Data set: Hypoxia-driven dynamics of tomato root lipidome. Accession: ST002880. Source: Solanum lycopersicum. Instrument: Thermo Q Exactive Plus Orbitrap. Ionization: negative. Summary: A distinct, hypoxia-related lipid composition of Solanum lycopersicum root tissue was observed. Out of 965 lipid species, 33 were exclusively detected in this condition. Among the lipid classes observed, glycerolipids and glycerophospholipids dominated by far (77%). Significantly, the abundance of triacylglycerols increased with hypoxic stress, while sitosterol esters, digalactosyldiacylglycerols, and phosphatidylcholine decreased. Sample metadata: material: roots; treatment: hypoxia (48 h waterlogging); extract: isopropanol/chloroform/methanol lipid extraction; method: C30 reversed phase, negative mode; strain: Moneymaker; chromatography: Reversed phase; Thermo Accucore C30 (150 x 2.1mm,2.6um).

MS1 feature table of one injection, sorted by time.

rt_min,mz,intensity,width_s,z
21.14,200.8583,4.6e5,27,-
21.14,201.8584,1.1e5,27,-
21.14,274.8959,6.8e4,26,-
21.14,260.8994,5.8e4,26,-
21.17,101.9323,5.5e5,34,-
21.17,136.8905,2.2e5,31,-
21.17,113.0227,2.2e5,5,-
21.17,259.9007,2.1e5,26,-
21.17,156.8939,1.6e5,31,-
21.17,583.1365,9.3e4,43,1
21.17,158.8922,8.5e4,27,-
21.17,135.8936,8.1e4,22,-
21.17,330.8572,8.1e4,31,-
21.17,798.6023,7.8e4,11,-
21.17,335.8563,7.7e4,29,-
21.17,640.5891,5.4e4,6,-
21.20,184.8890,1.1e5,303,-
21.20,159.0389,9.9e4,29,-
21.20,256.9063,9.5e4,24,-
21.20,598.1916,9.4e4,75,1
21.20,116.9238,8.9e4,18,-
21.20,637.5893,8.1e4,10,1
21.20,116.9315,7.5e4,26,-
21.20,100.9447,6.4e4,22,-
21.20,144.9283,6.4e4,29,-
21.20,908.6285,5.7e4,8,-
21.22,902.6944,4.8e5,13,1
21.22,100.9245,4.1e5,43,-
21.22,112.9807,1.9e5,48,-
21.22,794.6519,6.0e4,8,-
21.22,112.9908,5.6e4,66,-
21.25,696.6154,2.1e5,10,1
21.25,115.9605,1.0e5,27,-
21.25,159.0408,8.4e4,16,-
21.28,764.6028,1.0e5,13,1
21.30,334.8547,1.0e5,26,-
21.30,824.6180,8.6e4,10,1
21.33,112.9977,1.1e5,29,-
21.36,117.9178,5.1e5,13,-
21.36,118.9255,3.2e5,34,-
21.36,333.8561,1.1e5,29,-
21.36,645.1814,5.3e4,42,-
21.39,160.9174,2.4e5,32,-
21.39,158.9679,1.3e5,98,-
21.39,115.9153,1.2e5,59,-
21.39,867.6358,5.6e4,10,-
21.41,113.0230,2.9e5,27,-
21.41,974.7224,1.9e5,10,1
21.41,128.9273,1.6e5,29,-
21.41,158.9813,1.2e5,35,-
21.44,176.9124,2.2e5,8,-
21.44,984.6452,1.7e5,10,1
21.44,127.0388,1.4e5,71,-
21.44,111.0075,7.7e4,176,-
21.47,938.6554,9.5e4,10,1
21.47,116.9310,5.4e4,42,-
21.49,415.2242,1.7e5,484,-
21.49,752.6025,1.6e5,9,1
21.52,684.6152,5.2e5,9,1
21.52,146.9223,3.0e5,37,-
21.52,879.6351,7.7e4,8,1
21.55,947.5318,9.3e4,11,1
21.62,597.1889,2.6e5,72,-
21.62,112.9460,1.8e5,9,-
21.65,113.0239,1.6e5,10,-
21.68,101.9324,5.4e5,31,-
21.68,696.6154,5.0e5,10,1
21.68,764.6027,2.7e5,10,1
21.68,342.8552,2.4e5,34,-
21.68,810.5929,2.3e5,10,1
21.68,112.9803,2.1e5,24,-
21.68,259.9008,1.8e5,19,-
21.68,322.7978,8.0e4,13,-
21.68,116.8866,6.0e4,27,-
21.68,144.9164,5.7e4,32,-
21.70,118.9229,5.2e5,24,-
21.70,200.8583,4.9e5,21,-
21.70,226.9782,4.7e5,16,-
21.70,199.8504,1.6e5,16,1
21.70,336.8559,1.4e5,21,-
21.70,303.8986,1.3e5,11,-
21.70,900.6710,1.2e5,11,1
21.70,333.8560,1.1e5,18,-
21.70,334.8549,9.8e4,21,-
21.70,330.8573,8.8e4,21,-
21.70,116.9315,6.4e4,27,-
21.70,100.9447,6.0e4,24,-
21.70,287.8663,6.0e4,32,-
21.70,335.8563,5.8e4,26,-
21.70,882.6232,5.3e4,11,-
21.70,324.7948,5.3e4,16,-
21.73,216.8792,2.5e5,30,-
21.73,201.8585,1.2e5,18,-
21.73,332.8266,1.1e5,19,-
21.73,256.9063,9.7e4,15,-
21.73,115.9594,9.6e4,24,-
21.73,340.8598,9.3e4,37,-
21.73,112.9975,8.9e4,8,-
21.73,161.8930,8.4e4,32,-
21.73,257.9084,8.1e4,14,-
21.73,338.8578,7.4e4,16,-
21.73,119.9230,6.0e4,27,-
21.73,329.9017,5.5e4,13,-
21.73,331.8290,5.2e4,15,-
21.76,902.6952,1.2e5,16,1
21.76,115.9155,9.5e4,40,-
21.76,294.9504,5.5e4,16,-
21.76,274.8959,5.3e4,16,-
21.76,251.8853,5.2e4,16,-
21.78,116.8854,5.7e4,21,-
21.81,142.9279,4.2e5,19,-
21.81,160.8917,1.5e5,27,-
21.84,912.6704,3.5e5,11,1
21.84,884.6388,1.1e5,10,1
21.84,158.9813,1.0e5,64,-
21.87,112.9804,2.1e5,45,-
21.87,158.9681,1.1e5,40,-
21.92,716.5972,8.6e4,10,1
21.95,100.9246,3.6e5,79,-
21.95,239.0596,2.2e5,10,-
21.95,680.6184,2.1e5,8,1
21.95,165.0400,1.5e5,11,-
21.95,313.0788,1.0e5,10,-
21.95,112.9977,7.7e4,13,-
21.95,159.0406,7.2e4,23,-
21.95,743.6159,6.9e4,8,1
21.95,116.9689,5.5e4,11,-
21.97,826.5511,6.7e4,5,-
21.97,838.6081,5.6e4,10,-
22.00,223.0281,7.3e4,13,-
22.03,341.8574,1.9e5,34,-
22.05,248.9604,1.1e5,10,-
22.08,146.9224,3.2e5,40,-
22.11,127.0388,1.3e5,16,-
22.11,854.6286,6.7e4,10,-
22.13,884.6856,1.8e5,11,1
22.13,843.6361,1.4e5,10,1
22.24,855.6362,2.4e5,10,1
22.24,127.0388,1.2e5,19,-
22.24,817.6207,7.8e4,8,-
22.27,113.0230,2.6e5,11,-
22.27,698.6311,1.8e5,10,1
22.27,112.9977,1.0e5,32,-
22.27,158.9677,9.8e4,31,-
22.29,812.6178,4.8e5,11,1
22.29,115.9155,8.6e4,16,-
22.29,766.6186,6.5e4,10,-
22.29,294.9504,6.5e4,27,-
22.32,258.9009,5.6e5,23,-
22.32,259.9008,1.3e5,23,-
22.32,188.8872,1.2e5,23,-
22.32,158.9689,8.8e4,26,-
22.32,160.9345,8.4e4,19,-
22.35,156.8939,1.3e5,58,-
22.35,336.8559,1.2e5,19,-
22.35,187.8881,1.1e5,21,-
22.35,976.7374,1.1e5,10,-
22.35,199.8505,9.4e4,21,-
22.35,115.8783,8.5e4,18,-
22.35,333.8561,8.2e4,24,-
22.35,330.8571,7.6e4,21,-
22.35,334.8549,7.3e4,21,-
22.35,290.8658,6.9e4,24,-
22.35,212.8491,6.6e4,19,-
22.37,146.9223,2.5e5,13,-
22.37,437.2060,1.9e5,21,-
22.37,551.1990,1.8e5,26,-
22.37,221.8784,1.5e5,77,-
22.37,335.8562,6.2e4,21,-
22.37,303.8986,5.8e4,21,-
22.37,973.5482,5.4e4,10,-
22.40,113.0237,2.1e5,8,-
22.40,710.6310,8.8e4,10,1
22.40,161.8930,8.2e4,40,-
22.40,115.9606,7.6e4,15,-
22.40,583.1363,7.4e4,19,1
22.43,597.1890,2.8e5,37,1
22.43,643.1789,2.7e5,42,1
22.45,112.9806,2.1e5,53,-
22.45,115.9151,9.6e4,23,-
22.45,552.2026,7.2e4,23,-
22.48,112.9896,9.8e4,84,-
22.48,895.6678,5.3e4,8,1
22.51,888.6701,1.2e5,11,1
22.51,111.0074,7.5e4,26,-
22.51,251.8853,6.3e4,29,-
22.51,341.2403,6.0e4,50,-
22.54,113.0229,2.6e5,10,-
22.59,843.6361,4.1e5,11,1
22.59,146.9224,3.5e5,13,-
22.62,976.7380,3.0e5,11,1
22.64,112.9977,1.0e5,24,-
22.67,740.6416,3.2e5,10,1
22.67,854.6191,2.0e5,11,1
22.67,698.6311,1.2e5,11,1
22.67,961.5488,6.3e4,11,1
22.70,808.6292,1.5e5,11,1
22.72,112.9450,2.1e5,23,-
22.72,224.8800,1.7e5,29,-
22.72,115.8785,9.0e4,34,-
